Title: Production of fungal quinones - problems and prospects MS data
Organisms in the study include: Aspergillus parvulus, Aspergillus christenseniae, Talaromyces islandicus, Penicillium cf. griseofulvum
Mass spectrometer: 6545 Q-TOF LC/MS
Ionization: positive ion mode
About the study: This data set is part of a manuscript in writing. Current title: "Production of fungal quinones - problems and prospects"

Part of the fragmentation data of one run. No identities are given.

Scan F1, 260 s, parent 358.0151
mz:240.023 int:1000
mz:268.018 int:415
mz:340.003 int:370
mz:296.013 int:242
mz:280.990 int:125
mz:238.007 int:96
mz:278.004 int:53
mz:184.089 int:52
mz:223.075 int:47
mz:214.009 int:30
mz:211.975 int:28
mz:222.955 int:26
mz:133.981 int:22
mz:312.007 int:21
mz:251.018 int:21
mz:86.096 int:21

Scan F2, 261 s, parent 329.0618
mz:329.060 int:1000
mz:285.070 int:383
mz:267.060 int:207
mz:195.023 int:190
mz:311.051 int:62
mz:136.857 int:56
mz:135.044 int:53
mz:161.984 int:41
mz:284.026 int:28
mz:206.975 int:25
mz:205.977 int:24
mz:223.070 int:24
mz:191.071 int:21
mz:177.013 int:19
mz:295.066 int:17
mz:241.078 int:16
mz:311.017 int:13
mz:197.058 int:12
mz:180.227 int:12
mz:267.252 int:9
mz:311.374 int:8

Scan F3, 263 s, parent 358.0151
mz:340.002 int:1000
mz:358.014 int:634
mz:317.026 int:117
mz:174.148 int:92
mz:268.019 int:86
mz:296.015 int:71
mz:157.134 int:58
mz:240.022 int:49
mz:227.177 int:37
mz:308.109 int:29
mz:111.083 int:22
mz:199.182 int:20

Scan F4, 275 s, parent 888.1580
mz:610.077 int:1000
mz:888.157 int:659
mz:611.084 int:130

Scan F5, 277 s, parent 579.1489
mz:206.990 int:1000
mz:121.064 int:260
mz:239.050 int:103
mz:93.069 int:94
mz:91.053 int:82
mz:427.064 int:77
mz:166.085 int:72
mz:215.016 int:63
mz:67.053 int:58
mz:181.012 int:54
mz:224.984 int:43
mz:77.038 int:40
mz:259.056 int:39
mz:170.020 int:32
mz:309.061 int:32
mz:219.159 int:22

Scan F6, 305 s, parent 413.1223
mz:277.105 int:1000
mz:413.122 int:808
mz:338.257 int:287
mz:273.036 int:78
mz:259.095 int:68
mz:337.254 int:49
mz:278.107 int:39
mz:212.125 int:39
mz:191.141 int:31
mz:381.151 int:27
mz:255.211 int:26
mz:277.786 int:25
mz:281.193 int:21
mz:341.398 int:21
mz:106.074 int:20

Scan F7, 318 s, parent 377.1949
mz:377.193 int:1000
mz:293.126 int:146
mz:285.908 int:13
mz:336.873 int:10
mz:359.133 int:8
mz:375.352 int:6
mz:308.102 int:6

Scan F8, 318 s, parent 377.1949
mz:377.192 int:1000
mz:293.126 int:821
mz:294.129 int:46
mz:359.218 int:25
mz:313.153 int:20

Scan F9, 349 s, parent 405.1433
mz:405.141 int:1000
mz:387.133 int:515
mz:204.063 int:382
mz:203.055 int:381
mz:202.047 int:91
mz:207.065 int:85
mz:162.016 int:75
mz:206.059 int:37
mz:344.131 int:35
mz:184.077 int:33
mz:388.134 int:28
mz:278.165 int:28
mz:135.003 int:24
mz:359.218 int:20
mz:223.091 int:18
mz:365.027 int:18
mz:195.139 int:17
mz:226.121 int:15
mz:377.143 int:14
mz:275.112 int:11

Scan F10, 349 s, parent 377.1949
mz:181.097 int:1000
mz:174.983 int:718
mz:147.995 int:465
mz:300.841 int:445
mz:83.068 int:274
mz:226.099 int:216
mz:221.082 int:215
mz:340.805 int:183
mz:79.054 int:153
mz:261.138 int:149
mz:56.047 int:147
mz:181.148 int:49

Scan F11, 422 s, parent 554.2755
mz:554.275 int:1000
mz:198.125 int:160
mz:196.111 int:153
mz:173.133 int:147
mz:411.133 int:95
mz:288.291 int:81
mz:526.282 int:76
mz:340.205 int:64
mz:188.069 int:57
mz:149.074 int:47
mz:409.181 int:33
mz:311.306 int:27
mz:384.134 int:26
mz:270.283 int:17
mz:411.208 int:16
mz:253.730 int:10

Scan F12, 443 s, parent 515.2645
mz:515.260 int:1000
mz:340.199 int:216
mz:487.265 int:177
mz:241.132 int:120
mz:388.198 int:99
mz:368.188 int:63
mz:396.210 int:58
mz:293.945 int:53
mz:299.116 int:53
mz:318.149 int:51
mz:269.129 int:46
mz:273.092 int:40
mz:252.136 int:37
mz:209.121 int:35
mz:317.130 int:33
mz:512.279 int:33
mz:281.251 int:24
mz:268.152 int:20
mz:369.207 int:16
mz:269.165 int:6

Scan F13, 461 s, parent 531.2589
mz:531.256 int:1000
mz:214.048 int:443
mz:503.262 int:439
mz:363.162 int:436
mz:59.048 int:393
mz:431.206 int:173
mz:503.912 int:78
mz:232.827 int:74
mz:183.111 int:68
mz:503.361 int:21

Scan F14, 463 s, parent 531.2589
mz:531.258 int:1000
mz:158.058 int:333
mz:425.180 int:195
mz:311.136 int:161
mz:105.054 int:133
mz:194.095 int:84
mz:235.122 int:77
mz:359.768 int:77
mz:341.157 int:74
mz:503.268 int:33
mz:78.943 int:26
mz:451.007 int:25
mz:194.117 int:14

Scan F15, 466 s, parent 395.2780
mz:121.083 int:1000
mz:59.060 int:685
mz:160.076 int:329
mz:245.206 int:91

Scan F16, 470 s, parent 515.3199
mz:515.315 int:1000
mz:497.307 int:575
mz:185.041 int:475
mz:207.091 int:284
mz:396.191 int:239
mz:396.209 int:208
mz:397.183 int:191
mz:471.270 int:156
mz:388.198 int:153
mz:415.213 int:145
mz:340.201 int:124
mz:497.223 int:124
mz:353.268 int:103
mz:309.155 int:100
mz:489.105 int:96
mz:413.166 int:95
mz:367.213 int:89
mz:425.281 int:80
mz:178.118 int:62
mz:320.113 int:61
mz:367.803 int:60
mz:185.141 int:53
mz:512.373 int:51
mz:81.076 int:41
mz:178.137 int:30
mz:167.037 int:24

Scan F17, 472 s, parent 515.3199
mz:515.318 int:1000
mz:353.269 int:584
mz:487.269 int:547
mz:185.039 int:531
mz:142.061 int:459
mz:443.205 int:332
mz:199.082 int:304
mz:298.125 int:303
mz:187.084 int:289
mz:388.135 int:245
mz:294.060 int:227
mz:221.129 int:201
mz:425.291 int:183
mz:350.185 int:169
mz:396.210 int:140
mz:415.207 int:139
mz:291.079 int:133
mz:348.149 int:120
mz:511.943 int:112
mz:212.075 int:106
mz:335.256 int:102
mz:388.195 int:95
mz:345.119 int:94
mz:512.404 int:91
mz:512.605 int:78
mz:313.273 int:70
mz:497.301 int:70
mz:123.121 int:55

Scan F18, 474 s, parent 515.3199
mz:497.306 int:1000
mz:487.265 int:877
mz:207.093 int:308
mz:185.041 int:301
mz:313.195 int:253
mz:515.324 int:250
mz:252.100 int:203
mz:340.205 int:163
mz:186.220 int:149
mz:353.269 int:141
mz:487.380 int:130
mz:59.050 int:114
mz:309.158 int:104
mz:487.951 int:100
mz:388.202 int:91
mz:444.180 int:89
mz:363.706 int:72
mz:193.968 int:55
mz:451.230 int:37
mz:498.318 int:32
mz:497.386 int:26

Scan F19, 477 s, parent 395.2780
mz:157.099 int:1000
mz:162.054 int:441
mz:151.110 int:431
mz:145.100 int:118
mz:198.090 int:97
mz:157.135 int:51
mz:157.151 int:39
mz:151.178 int:39

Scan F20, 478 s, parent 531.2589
mz:531.257 int:1000
mz:520.187 int:710
mz:404.196 int:503
mz:187.084 int:397
mz:504.106 int:368
mz:503.260 int:306
mz:220.027 int:272
mz:514.251 int:168
mz:388.141 int:123
mz:120.076 int:68
mz:520.249 int:41

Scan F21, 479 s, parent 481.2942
mz:481.292 int:1000
mz:331.224 int:456
mz:195.088 int:333
mz:323.228 int:215
mz:57.070 int:203
mz:140.966 int:195
mz:374.184 int:94
mz:283.137 int:76
mz:189.094 int:61
mz:282.137 int:50
mz:285.796 int:26

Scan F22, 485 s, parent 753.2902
mz:388.139 int:1000
mz:387.131 int:927
mz:389.147 int:393
mz:753.287 int:322
mz:204.064 int:26

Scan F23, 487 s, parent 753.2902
mz:387.132 int:1000
mz:388.139 int:792
mz:389.146 int:433
mz:753.288 int:161

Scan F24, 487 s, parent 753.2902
mz:388.140 int:1000
mz:387.131 int:281
mz:389.147 int:157
mz:204.063 int:116
mz:205.070 int:44
mz:190.047 int:38
mz:753.285 int:32

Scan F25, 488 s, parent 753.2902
mz:753.289 int:1000
mz:387.131 int:308
mz:388.139 int:107
mz:389.149 int:81
mz:674.983 int:9
mz:387.358 int:6

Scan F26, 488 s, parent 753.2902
mz:387.131 int:1000
mz:388.140 int:862
mz:389.147 int:354
mz:753.288 int:292

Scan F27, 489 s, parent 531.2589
mz:531.258 int:1000
mz:361.151 int:529
mz:183.083 int:292
mz:367.207 int:169
mz:361.113 int:113
mz:509.217 int:108
mz:471.044 int:47

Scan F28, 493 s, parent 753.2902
mz:388.140 int:1000
mz:387.130 int:568
mz:389.145 int:243
mz:753.290 int:164
mz:204.063 int:130
mz:206.074 int:43
mz:203.054 int:35
mz:163.024 int:23
mz:351.170 int:23
mz:388.891 int:23
mz:154.051 int:22

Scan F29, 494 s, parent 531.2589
mz:531.258 int:1000
mz:142.063 int:118
mz:279.214 int:60
mz:384.149 int:45
mz:114.965 int:34

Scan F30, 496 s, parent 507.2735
mz:507.272 int:1000
mz:95.046 int:136
mz:359.184 int:104
mz:183.116 int:95
mz:233.144 int:95
mz:209.077 int:71
mz:441.148 int:64
mz:449.002 int:55
mz:107.048 int:32
mz:72.079 int:29
mz:219.149 int:24
mz:86.101 int:20
mz:120.080 int:17
mz:505.022 int:12
mz:505.057 int:6

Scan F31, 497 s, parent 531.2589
mz:150.098 int:1000
mz:316.089 int:903
mz:186.219 int:773
mz:212.110 int:659
mz:503.269 int:590
mz:531.258 int:512
mz:186.234 int:292
mz:356.201 int:96
mz:315.032 int:54

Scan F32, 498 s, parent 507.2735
mz:507.271 int:1000
mz:120.080 int:144
mz:186.221 int:135
mz:329.168 int:86
mz:149.094 int:71
mz:208.168 int:66
mz:260.862 int:49
mz:339.053 int:36
mz:319.105 int:36
mz:359.185 int:34
mz:109.099 int:32
mz:447.245 int:22

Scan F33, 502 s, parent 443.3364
mz:443.334 int:1000
mz:383.160 int:177
mz:182.080 int:120
mz:425.209 int:94
mz:365.149 int:56
mz:91.053 int:34
mz:295.210 int:14
mz:383.909 int:13
mz:141.053 int:10
mz:402.238 int:10
mz:365.442 int:10
mz:441.235 int:10
mz:365.117 int:8
mz:277.145 int:7
mz:364.985 int:7
mz:440.930 int:5

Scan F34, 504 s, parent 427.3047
mz:69.069 int:1000
mz:367.168 int:542
mz:236.486 int:280
mz:295.054 int:118

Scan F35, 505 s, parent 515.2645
mz:515.263 int:1000
mz:110.105 int:229
mz:331.223 int:185
mz:201.156 int:154
mz:367.211 int:124
mz:487.264 int:121
mz:443.206 int:119
mz:479.271 int:114
mz:286.188 int:102
mz:142.061 int:71
mz:369.801 int:47
mz:386.176 int:35
mz:219.082 int:33
mz:84.088 int:26
mz:193.136 int:23
mz:198.787 int:15
mz:331.349 int:14
mz:488.279 int:13
mz:109.099 int:11
mz:388.202 int:11

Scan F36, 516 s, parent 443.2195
mz:182.081 int:1000
mz:383.160 int:542
mz:184.075 int:370
mz:365.149 int:256
mz:337.154 int:113
mz:323.138 int:70
mz:200.140 int:48
mz:425.210 int:47
mz:384.161 int:46
mz:202.086 int:37
mz:425.311 int:34
mz:199.167 int:33
mz:140.069 int:30
mz:254.110 int:30
mz:355.168 int:27
mz:183.087 int:24
mz:279.151 int:22
mz:196.115 int:22
mz:185.189 int:21
mz:85.102 int:21
mz:313.273 int:21
mz:198.128 int:20

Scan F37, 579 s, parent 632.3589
mz:102.090 int:1000
mz:60.044 int:605
mz:632.360 int:100
mz:101.069 int:29

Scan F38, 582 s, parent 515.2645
mz:515.266 int:1000
mz:487.263 int:309
mz:297.120 int:282
mz:385.225 int:218
mz:345.125 int:69
mz:297.226 int:60
mz:388.201 int:59
mz:45.040 int:25

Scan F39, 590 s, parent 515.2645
mz:515.264 int:1000
mz:291.073 int:207
mz:318.920 int:81
mz:263.261 int:70
mz:487.264 int:50

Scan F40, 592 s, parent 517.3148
mz:186.220 int:1000
mz:74.094 int:529
mz:517.316 int:432
mz:149.021 int:400
mz:74.106 int:69

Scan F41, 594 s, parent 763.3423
mz:653.267 int:1000
mz:763.339 int:300
mz:654.269 int:105
mz:703.309 int:32
mz:513.256 int:27
mz:745.327 int:25
mz:625.267 int:22

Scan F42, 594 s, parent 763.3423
mz:653.267 int:1000
mz:163.001 int:213
mz:513.254 int:191
mz:457.194 int:185
mz:625.269 int:155
mz:654.270 int:77
mz:215.069 int:43
mz:458.190 int:41
mz:597.209 int:40
mz:667.276 int:37
mz:308.095 int:32
mz:651.281 int:32
mz:717.334 int:31
mz:703.315 int:26
mz:637.275 int:25
mz:745.326 int:23
mz:177.016 int:21
mz:763.349 int:20

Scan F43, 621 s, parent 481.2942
mz:355.224 int:1000
mz:325.215 int:300
mz:185.094 int:220
mz:238.136 int:214
mz:160.049 int:168
mz:190.046 int:52
mz:153.060 int:51
mz:481.289 int:45

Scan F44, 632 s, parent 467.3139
mz:467.312 int:1000
mz:186.221 int:934
mz:367.165 int:210
mz:422.313 int:104
mz:167.067 int:94
mz:101.058 int:81
mz:437.295 int:81
mz:423.216 int:78
mz:411.320 int:57

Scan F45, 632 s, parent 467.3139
mz:186.222 int:1000
mz:467.313 int:232
mz:71.087 int:158
mz:367.164 int:86
mz:139.037 int:86
mz:431.345 int:35

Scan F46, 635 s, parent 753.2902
mz:388.139 int:1000
mz:387.132 int:808
mz:389.149 int:260
mz:190.046 int:162
mz:519.367 int:71
mz:164.009 int:70
mz:540.362 int:68
mz:203.053 int:52
mz:101.072 int:45
mz:753.285 int:42
mz:204.065 int:40
mz:148.012 int:38
mz:509.677 int:32
mz:389.367 int:30
mz:388.290 int:29
mz:389.756 int:29
mz:346.127 int:29
mz:388.747 int:29
mz:516.056 int:22

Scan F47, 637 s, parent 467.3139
mz:186.221 int:1000
mz:467.316 int:382
mz:151.097 int:151
mz:139.036 int:141
mz:150.064 int:90
mz:380.801 int:89
mz:367.166 int:83
mz:101.069 int:76
mz:449.304 int:22

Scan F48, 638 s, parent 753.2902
mz:753.290 int:1000
mz:101.070 int:609
mz:387.131 int:314
mz:389.149 int:168
mz:388.141 int:55
mz:102.065 int:27
mz:384.981 int:27
mz:241.790 int:27
mz:387.297 int:23

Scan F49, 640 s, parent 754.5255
mz:60.044 int:1000
mz:102.090 int:876
mz:388.136 int:631
mz:101.069 int:416
mz:387.127 int:241
mz:389.143 int:159
mz:384.167 int:73
mz:247.240 int:44
mz:390.147 int:38
mz:59.913 int:25

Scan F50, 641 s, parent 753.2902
mz:387.131 int:1000
mz:389.147 int:602
mz:388.139 int:587
mz:101.070 int:565
mz:204.064 int:56
mz:389.320 int:55
mz:753.292 int:45
mz:388.018 int:28
mz:577.508 int:26
mz:204.173 int:26

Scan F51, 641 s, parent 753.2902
mz:388.139 int:1000
mz:101.070 int:431
mz:387.129 int:313
mz:389.150 int:191
mz:204.064 int:93
mz:340.282 int:39
mz:365.145 int:38
mz:205.068 int:36
mz:190.046 int:36
mz:390.152 int:25
mz:203.985 int:22
mz:753.282 int:21
mz:611.489 int:20
